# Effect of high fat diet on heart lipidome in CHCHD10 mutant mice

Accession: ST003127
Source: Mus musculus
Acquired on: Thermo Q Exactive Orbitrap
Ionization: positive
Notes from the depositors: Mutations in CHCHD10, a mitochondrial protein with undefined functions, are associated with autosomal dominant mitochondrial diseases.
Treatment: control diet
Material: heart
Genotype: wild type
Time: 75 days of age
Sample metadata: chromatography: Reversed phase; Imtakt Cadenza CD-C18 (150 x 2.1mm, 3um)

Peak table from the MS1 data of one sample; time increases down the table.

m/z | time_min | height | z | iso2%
627.5330 | 18.11 | 1.8e6 | - | -
508.5817 | 18.11 | 9.7e5 | - | -
806.6045 | 18.13 | 5.9e6 | 1 | -
746.5089 | 18.13 | 5.2e6 | 1 | -
863.6328 | 18.13 | 4.0e6 | 1 | -
717.5228 | 18.13 | 1.6e6 | - | -
502.2919 | 18.13 | 1.4e6 | - | -
886.6266 | 18.13 | 1.4e6 | - | -
603.5346 | 18.13 | 1.1e6 | - | -
583.5081 | 18.15 | 3.2e6 | - | -
484.2819 | 18.15 | 1.9e6 | - | -
772.5239 | 18.17 | 5.0e6 | 1 | -
780.5524 | 18.17 | 4.4e6 | 1 | -
361.2731 | 18.17 | 1.5e6 | - | -
864.5728 | 18.19 | 2.5e6 | - | -
364.2606 | 18.19 | 6.9e5 | - | -
798.5402 | 18.21 | 3.3e6 | - | -
609.5232 | 18.21 | 2.3e6 | - | -
735.6593 | 18.21 | 2.3e6 | - | -
882.6057 | 18.22 | 2.6e6 | - | -
930.6059 | 18.22 | 2.5e6 | - | -
819.5710 | 18.22 | 1.8e6 | - | -
605.5502 | 18.26 | 3.0e6 | - | -
771.5725 | 18.26 | 1.1e6 | - | -
512.5305 | 18.28 | 4.6e6 | - | -
780.5888 | 18.28 | 3.8e6 | - | -
530.5409 | 18.28 | 2.6e6 | - | -
865.5769 | 18.28 | 2.5e6 | - | -
495.5257 | 18.28 | 9.6e5 | - | -
863.6334 | 18.38 | 4.3e6 | - | -
848.5557 | 18.38 | 3.1e6 | - | -
858.5949 | 18.42 | 2.7e6 | - | -
864.6389 | 18.43 | 2.6e6 | - | -
369.3513 | 18.43 | 1.9e6 | - | -
730.5378 | 18.45 | 2.8e6 | - | -
807.5718 | 18.45 | 2.0e6 | - | -
879.6566 | 18.49 | 3.2e6 | 1 | -
706.5740 | 18.49 | 3.1e6 | - | -
770.6049 | 18.55 | 5.4e6 | 1 | -
830.5086 | 18.55 | 3.7e6 | - | -
770.5585 | 18.55 | 2.6e6 | - | -
531.4073 | 18.55 | 1.6e6 | - | -
745.5945 | 18.55 | 1.5e6 | - | -
779.5769 | 18.57 | 2.5e6 | - | -
815.6229 | 18.61 | 5.3e6 | - | -
579.5349 | 18.63 | 4.0e6 | - | -
787.7217 | 18.63 | 2.9e6 | - | -
756.5863 | 18.68 | 1.6e6 | - | -
651.5064 | 18.68 | 1.3e6 | - | -
824.5543 | 18.70 | 4.6e6 | 1 | -
769.5922 | 18.70 | 1.8e6 | - | -
841.5807 | 18.70 | 1.7e6 | - | -
798.5961 | 18.72 | 3.6e6 | 1 | -
802.5715 | 18.72 | 2.7e6 | - | -
609.5239 | 18.72 | 1.5e6 | - | -
388.3419 | 18.72 | 5.8e5 | - | -
816.5738 | 18.74 | 1.4e6 | - | -
767.5771 | 18.74 | 1.1e6 | - | -
772.5240 | 18.76 | 5.8e6 | 1 | -
702.5430 | 18.76 | 1.9e6 | - | -
520.5091 | 18.76 | 1.1e6 | - | -
759.5731 | 18.78 | 2.5e6 | - | -
833.5852 | 18.78 | 2.3e6 | - | -
810.6775 | 18.78 | 2.0e6 | - | -
740.5217 | 18.78 | 1.8e6 | - | -
756.5503 | 18.78 | 1.6e6 | - | -
798.5369 | 18.78 | 1.5e6 | - | -
808.6185 | 18.78 | 8.4e5 | - | -
888.6460 | 18.80 | 2.8e6 | 1 | -
746.6230 | 18.80 | 1.8e6 | - | -
884.6132 | 18.80 | 1.5e6 | - | -
838.5578 | 18.80 | 1.3e6 | - | -
631.5658 | 18.80 | 1.3e6 | - | -
809.6490 | 18.82 | 3.6e6 | - | -
846.6344 | 18.82 | 3.1e6 | 1 | -
577.5194 | 18.82 | 2.4e6 | - | -
803.5778 | 18.82 | 1.2e6 | - | -
391.2836 | 18.82 | 7.9e5 | - | -
806.5097 | 18.84 | 2.3e6 | - | -
807.6061 | 18.84 | 1.6e6 | - | -
860.6118 | 18.84 | 1.5e6 | - | -
856.6580 | 18.86 | 1.8e6 | - | -
806.6032 | 18.86 | 1.8e6 | - | -
821.5855 | 18.89 | 9.3e5 | - | -
341.3040 | 18.89 | 8.5e5 | - | -
784.6641 | 18.91 | 1.6e6 | - | -
855.6570 | 18.93 | 2.3e6 | - | -
841.6352 | 18.95 | 2.9e6 | - | -
653.5495 | 18.95 | 2.5e6 | - | -
823.6009 | 18.95 | 1.5e6 | - | -
764.5599 | 18.97 | 3.8e6 | 1 | -
669.3329 | 18.97 | 7.8e5 | - | -
739.5459 | 18.99 | 2.6e6 | - | -
732.5542 | 18.99 | 2.1e6 | - | -
773.5862 | 18.99 | 1.4e6 | - | -
783.6368 | 19.01 | 1.2e6 | - | -
816.5502 | 19.03 | 1.7e6 | - | -
874.5721 | 19.05 | 1.7e6 | 1 | -
550.6275 | 19.05 | 1.1e6 | - | -
803.6240 | 19.05 | 1.1e6 | - | -
818.5697 | 19.05 | 7.7e5 | - | -
846.5955 | 19.07 | 1.8e6 | - | -
647.5026 | 19.07 | 1.2e6 | - | -
851.5716 | 19.07 | 9.2e5 | - | -
771.6080 | 19.08 | 4.7e6 | - | -
814.5403 | 19.08 | 2.0e6 | 1 | -
767.6046 | 19.08 | 1.4e6 | - | -
764.6165 | 19.10 | 2.9e6 | 1 | -
832.5844 | 19.10 | 1.6e6 | 1 | -
808.6203 | 19.10 | 1.2e6 | - | -
790.5678 | 19.10 | 1.0e6 | 1 | -
708.5571 | 19.12 | 2.1e6 | 1 | -
782.5093 | 19.12 | 1.0e6 | - | -
797.6544 | 19.14 | 3.2e6 | 1 | -
845.6739 | 19.14 | 1.8e6 | 1 | -
742.5737 | 19.14 | 1.1e6 | - | -
776.6152 | 19.16 | 5.7e6 | 1 | -
508.2816 | 19.16 | 2.2e6 | - | -
547.4714 | 19.16 | 8.4e5 | - | -
829.6788 | 19.18 | 2.9e6 | 1 | -
877.6773 | 19.20 | 4.9e6 | 1 | 10
755.5669 | 19.20 | 2.5e6 | - | -
526.2926 | 19.20 | 2.3e6 | 1 | -
714.5411 | 19.20 | 1.9e6 | 1 | -
777.4649 | 19.20 | 1.5e6 | - | -
641.5151 | 19.20 | 1.3e6 | - | -
831.6555 | 19.20 | 7.0e5 | - | -
814.5089 | 19.22 | 3.3e6 | 1 | -
385.2732 | 19.22 | 2.3e6 | 1 | -
392.2914 | 19.22 | 1.8e6 | - | -
775.5453 | 19.22 | 1.6e6 | - | -
777.6559 | 19.22 | 1.4e6 | - | -
842.5885 | 19.22 | 1.3e6 | - | -
509.2847 | 19.22 | 1.1e6 | - | -
868.6030 | 19.22 | 9.3e5 | - | -
828.5490 | 19.22 | 8.3e5 | - | -
611.5388 | 19.22 | 7.7e5 | - | -
1004.7937 | 19.24 | 2.2e6 | 1 | -
522.5965 | 19.24 | 8.1e5 | - | -
792.5837 | 19.26 | 1.6e6 | - | -
727.5466 | 19.26 | 1.2e6 | - | -
388.3413 | 19.26 | 9.2e5 | - | -
774.5430 | 19.28 | 2.2e6 | - | -
823.5981 | 19.30 | 1.5e6 | - | -
848.6510 | 19.30 | 9.3e5 | - | -
546.5240 | 19.31 | 4.9e6 | 1 | -
564.5339 | 19.31 | 4.1e6 | 1 | -
876.5868 | 19.31 | 1.6e6 | - | -
1178.7637 | 19.33 | 1.7e6 | 1 | -
884.6145 | 19.33 | 1.3e6 | - | -
337.2731 | 19.35 | 4.9e6 | 1 | -
1161.7312 | 19.35 | 1.7e6 | - | -
574.4912 | 19.35 | 9.4e5 | - | -
804.6252 | 19.37 | 5.1e6 | 1 | 11
882.6740 | 19.37 | 1.5e6 | - | -
632.5236 | 19.37 | 9.8e5 | - | -
812.5496 | 19.37 | 8.4e5 | - | -
339.2889 | 19.37 | 3.4e5 | - | -
690.5769 | 19.39 | 2.3e6 | 1 | -
812.5359 | 19.39 | 1.7e6 | - | -
708.5562 | 19.39 | 1.4e6 | - | -
311.2577 | 19.39 | 3.0e5 | - | -
895.6901 | 19.41 | 4.3e6 | 1 | 29
795.6706 | 19.41 | 1.5e6 | - | -
794.4694 | 19.43 | 2.9e6 | 1 | -
881.6755 | 19.43 | 2.6e6 | - | -
531.4072 | 19.43 | 2.4e6 | - | -
794.4478 | 19.43 | 1.8e6 | - | -
591.4983 | 19.43 | 1.0e6 | - | -
605.5498 | 19.43 | 3.9e5 | - | -
832.5215 | 19.45 | 4.2e6 | 1 | -
756.5811 | 19.45 | 1.8e6 | - | -
573.4875 | 19.45 | 1.3e6 | - | -
743.6131 | 19.45 | 1.2e6 | - | -
891.6671 | 19.45 | 8.0e5 | - | -
709.5592 | 19.45 | 7.9e5 | - | -
866.6531 | 19.47 | 5.4e6 | 1 | -
876.6441 | 19.47 | 2.8e6 | 1 | -
629.5494 | 19.47 | 1.7e6 | 1 | -
846.6344 | 19.47 | 1.4e6 | 1 | -
799.6351 | 19.47 | 1.4e6 | - | -
391.2836 | 19.47 | 1.0e6 | - | -
524.5763 | 19.49 | 2.7e6 | 1 | -
716.5951 | 19.49 | 2.4e6 | - | -
733.5580 | 19.49 | 1.2e6 | - | -
733.6184 | 19.49 | 8.6e5 | - | -
534.5240 | 19.49 | 8.0e5 | - | -
532.4114 | 19.51 | 8.2e5 | - | -
617.5126 | 19.53 | 4.5e6 | 1 | -
738.5830 | 19.53 | 2.4e6 | - | -
639.4959 | 19.53 | 9.3e5 | - | -
721.5052 | 19.53 | 7.5e5 | - | -
676.5260 | 19.54 | 5.2e6 | 1 | -
708.5108 | 19.54 | 3.4e6 | 1 | -
732.5516 | 19.54 | 2.6e6 | - | -
960.7681 | 19.54 | 2.2e6 | - | -
1186.7614 | 19.54 | 1.9e6 | - | -
717.5998 | 19.54 | 1.1e6 | - | -
848.2709 | 19.54 | 1.1e6 | - | -
892.6039 | 19.54 | 8.9e5 | - | -
734.6015 | 19.54 | 8.3e5 | - | -
736.5432 | 19.56 | 5.9e6 | 1 | -
723.5097 | 19.56 | 4.6e6 | 1 | -
918.6842 | 19.56 | 2.3e6 | - | -
748.5613 | 19.58 | 2.8e6 | 1 | -
607.3893 | 19.58 | 2.4e6 | - | -
502.2920 | 19.58 | 1.3e6 | - | -
612.5435 | 19.58 | 1.2e6 | - | -
392.2908 | 19.58 | 5.7e5 | - | -
490.4250 | 19.60 | 3.2e6 | 1 | -
1190.7583 | 19.60 | 1.8e6 | - | -
781.5842 | 19.62 | 3.6e6 | - | -
800.5538 | 19.62 | 3.1e6 | 1 | -
788.7765 | 19.62 | 1.9e6 | - | -
768.5858 | 19.62 | 9.6e5 | - | -
791.5835 | 19.62 | 7.4e5 | - | -
473.3983 | 19.64 | 3.6e6 | 1 | -
611.5401 | 19.64 | 3.2e6 | - | -
710.5690 | 19.64 | 1.6e6 | - | -
799.6047 | 19.66 | 1.8e6 | - | -
742.6112 | 19.68 | 5.0e6 | 1 | -
826.5725 | 19.68 | 4.7e6 | - | -
891.6669 | 19.68 | 1.2e6 | - | -
867.6520 | 19.70 | 1.1e6 | - | -
844.6060 | 19.72 | 4.3e6 | 1 | 36
814.6731 | 19.72 | 2.2e6 | - | -
536.6121 | 19.74 | 4.9e6 | 1 | -
827.5740 | 19.74 | 2.9e6 | - | -
890.6614 | 19.74 | 2.3e6 | - | -
705.5610 | 19.74 | 1.6e6 | - | -
550.6268 | 19.74 | 1.1e6 | - | -
540.5337 | 19.74 | 6.1e5 | - | -
758.5686 | 19.79 | 5.8e6 | - | -
755.5784 | 19.79 | 5.3e6 | 1 | -
655.5652 | 19.79 | 1.6e6 | 1 | -
767.5783 | 19.79 | 1.5e6 | - | -
625.5186 | 19.79 | 1.5e6 | - | -
806.6407 | 19.79 | 1.3e6 | - | -
818.5940 | 19.79 | 1.2e6 | - | -
745.6201 | 19.79 | 1.1e6 | - | -
780.6272 | 19.79 | 1.1e6 | - | -
771.6346 | 19.79 | 8.0e5 | - | -
745.5924 | 19.79 | 7.8e5 | - | -
633.5801 | 19.79 | 6.3e5 | - | -
818.5612 | 19.81 | 3.4e6 | 1 | -
833.6503 | 19.81 | 2.8e6 | - | -
872.6513 | 19.81 | 1.7e6 | - | -
670.1864 | 19.81 | 9.9e5 | - | -
1195.7572 | 19.81 | 7.5e5 | - | -
781.5915 | 19.83 | 5.7e6 | - | -
868.6051 | 19.83 | 1.4e6 | 1 | -
587.5391 | 19.83 | 9.4e5 | - | -
834.5384 | 19.83 | 7.1e5 | - | -
385.2732 | 19.83 | 6.5e5 | - | -
766.5369 | 19.83 | 5.1e5 | - | -
734.6047 | 19.85 | 2.9e6 | 1 | -
641.5136 | 19.85 | 1.8e6 | 1 | -
626.5223 | 19.85 | 6.8e5 | - | -
478.2920 | 19.85 | 2.6e5 | - | -
750.5377 | 19.87 | 5.3e6 | 1 | -
532.4391 | 19.87 | 4.6e6 | 1 | -
785.5917 | 19.87 | 1.8e6 | - | -
313.2730 | 19.87 | 1.4e6 | - | -
643.5288 | 19.87 | 1.0e6 | 1 | -
842.5645 | 19.87 | 8.9e5 | 1 | -
902.6619 | 19.87 | 7.4e5 | 1 | -
748.5251 | 19.87 | 5.2e5 | - | -
281.2944 | 19.87 | 4.5e5 | - | -
812.5522 | 19.87 | 4.0e5 | - | -
663.4950 | 19.89 | 3.8e6 | 1 | -
610.6241 | 19.89 | 2.6e6 | 1 | -
916.7444 | 19.89 | 2.1e6 | 1 | -
581.5722 | 19.89 | 1.5e6 | 1 | -
282.2787 | 19.89 | 1.4e6 | - | -
1096.0428 | 19.89 | 1.1e6 | 1 | -
611.1839 | 19.89 | 6.1e5 | - | -
560.4706 | 19.89 | 4.1e5 | - | -
559.5167 | 19.91 | 5.2e6 | 1 | 9
689.5105 | 19.91 | 4.6e6 | 1 | 13
1074.0624 | 19.91 | 2.6e6 | 1 | 25
582.5937 | 19.91 | 2.6e6 | 1 | -
846.6354 | 19.91 | 2.6e6 | 1 | -
575.4904 | 19.91 | 1.7e6 | 1 | -
852.5863 | 19.91 | 1.6e6 | 1 | 27
679.4692 | 19.91 | 1.6e6 | - | -
796.6193 | 19.91 | 1.5e6 | - | -
534.5240 | 19.91 | 1.4e6 | 1 | -
595.5878 | 19.91 | 1.3e6 | 1 | -
596.6095 | 19.91 | 1.3e6 | 1 | -
667.5286 | 19.91 | 1.3e6 | 1 | -
552.5348 | 19.91 | 6.8e5 | - | -
870.6169 | 19.91 | 6.1e5 | - | -
772.5229 | 19.91 | 4.9e5 | - | -
705.4850 | 19.93 | 2.1e6 | 1 | 21
816.5547 | 19.93 | 2.0e6 | 1 | -
792.6471 | 19.93 | 1.8e6 | 1 | -
834.6530 | 19.93 | 1.4e6 | - | -
665.5103 | 19.93 | 1.2e6 | 1 | -
724.5632 | 19.93 | 1.2e6 | 1 | -
860.6123 | 19.93 | 9.2e5 | - | -
799.5439 | 19.93 | 6.2e5 | - | -
537.3949 | 19.93 | 5.8e5 | - | -
775.5444 | 19.93 | 5.2e5 | - | -
836.5449 | 19.93 | 4.7e5 | - | -
810.6312 | 19.93 | 4.5e5 | - | -
921.5909 | 19.93 | 4.1e5 | - | -
736.5431 | 19.93 | 3.7e5 | - | -
892.6074 | 19.93 | 3.5e5 | - | -
875.6291 | 19.93 | 3.3e5 | - | -
804.5887 | 19.95 | 5.9e6 | 1 | -
876.6443 | 19.95 | 1.7e6 | 1 | -
736.5851 | 19.95 | 1.6e6 | 1 | 19
827.6209 | 19.95 | 1.2e6 | 1 | -
712.5837 | 19.95 | 9.6e5 | 1 | -
928.7385 | 19.95 | 3.3e5 | - | -
832.5821 | 19.97 | 9.3e5 | 1 | -
858.5973 | 19.97 | 8.9e5 | 1 | -
849.5981 | 19.97 | 7.7e5 | 1 | -
584.5606 | 19.97 | 7.6e5 | 1 | -
639.4956 | 19.97 | 4.3e5 | - | -
874.6279 | 19.97 | 3.4e5 | - | -
685.4353 | 19.97 | 2.9e5 | - | -
844.6431 | 19.99 | 5.4e6 | 1 | -
830.5657 | 19.99 | 1.6e6 | 1 | -
775.6031 | 19.99 | 8.7e5 | - | -
866.5836 | 19.99 | 5.4e5 | - | -
856.5817 | 19.99 | 4.7e5 | - | -
732.6105 | 19.99 | 2.8e5 | - | -
818.6387 | 20.01 | 2.6e6 | - | -
704.5944 | 20.01 | 1.9e6 | 1 | 16
798.5398 | 20.01 | 1.2e6 | - | -
578.5504 | 20.01 | 1.1e6 | 1 | -
751.5634 | 20.01 | 1.0e6 | - | -
1155.8004 | 20.01 | 9.2e5 | 1 | -
822.5398 | 20.01 | 7.9e5 | 1 | -
715.5269 | 20.01 | 6.4e5 | 1 | -
622.5397 | 20.01 | 6.2e5 | 1 | -
895.5732 | 20.01 | 6.1e5 | - | -
879.6972 | 20.01 | 5.4e5 | - | -
872.6817 | 20.01 | 4.8e5 | - | -
865.5740 | 20.01 | 4.0e5 | - | -
1050.8382 | 20.01 | 3.9e5 | - | -
768.6261 | 20.01 | 3.9e5 | 1 | -
600.5326 | 20.01 | 2.9e5 | - | -
741.3902 | 20.01 | 2.6e5 | - | -
710.5707 | 20.03 | 3.5e6 | 1 | -
731.5767 | 20.03 | 2.6e6 | 1 | -
823.6032 | 20.03 | 2.5e6 | - | -
806.5674 | 20.03 | 2.0e6 | 1 | -
816.5264 | 20.03 | 1.6e6 | - | -
742.5364 | 20.03 | 1.3e6 | 1 | -
608.5250 | 20.03 | 9.1e5 | 1 | -
540.5337 | 20.03 | 8.2e5 | 1 | -
560.5398 | 20.03 | 7.6e5 | 1 | -
637.5559 | 20.03 | 6.9e5 | 1 | -
718.5728 | 20.03 | 4.3e5 | - | -
723.5105 | 20.03 | 3.6e5 | - | -
912.7428 | 20.03 | 3.2e5 | - | -
579.5334 | 20.03 | 3.2e5 | - | -
526.4314 | 20.03 | 3.1e5 | - | -
491.4284 | 20.03 | 3.1e5 | - | -
857.6801 | 20.03 | 2.9e5 | - | -
793.6130 | 20.05 | 3.7e6 | 1 | -
890.6620 | 20.05 | 3.2e6 | 1 | -
792.5868 | 20.05 | 9.9e5 | - | -
730.6098 | 20.05 | 6.8e5 | - | -
631.5643 | 20.05 | 3.0e5 | - | -
764.5203 | 20.05 | 2.7e5 | - | -
731.6080 | 20.06 | 6.1e5 | - | -
822.5994 | 20.08 | 3.8e6 | - | -
605.5508 | 20.08 | 2.6e6 | 1 | 9
855.6573 | 20.08 | 5.7e5 | - | -
847.6881 | 20.08 | 5.4e5 | - | -
832.5231 | 20.08 | 4.3e5 | 1 | -
837.5485 | 20.08 | 3.2e5 | - | -
717.5903 | 20.08 | 3.0e5 | - | -
846.6684 | 20.08 | 2.9e5 | - | -
884.7133 | 20.08 | 2.7e5 | - | -
784.5262 | 20.10 | 1.5e6 | 1 | 17
788.6738 | 20.10 | 1.4e6 | - | -
670.5609 | 20.10 | 5.9e5 | 1 | -
856.6797 | 20.10 | 4.0e5 | - | -
1180.7752 | 20.10 | 3.7e5 | 1 | -
655.5655 | 20.10 | 3.2e5 | - | -
1185.7308 | 20.10 | 2.8e5 | - | -
731.5000 | 20.10 | 2.8e5 | - | -
806.5091 | 20.10 | 2.7e5 | - | -
1134.7879 | 20.12 | 7.2e5 | 1 | 25
1163.7486 | 20.12 | 4.2e5 | 1 | -
818.5644 | 20.14 | 2.1e6 | 1 | -
791.5391 | 20.14 | 7.5e5 | - | -
1156.7646 | 20.14 | 5.7e5 | 1 | -
834.5388 | 20.14 | 4.2e5 | 1 | -
767.5787 | 20.16 | 1.3e6 | 1 | -
337.2732 | 20.16 | 1.3e6 | 1 | -
886.6283 | 20.16 | 1.2e6 | 1 | -
932.7030 | 20.16 | 4.4e5 | - | -
954.6838 | 20.16 | 3.1e5 | - | -
691.5264 | 20.18 | 4.4e6 | 1 | -
707.5009 | 20.18 | 2.0e6 | 1 | 21
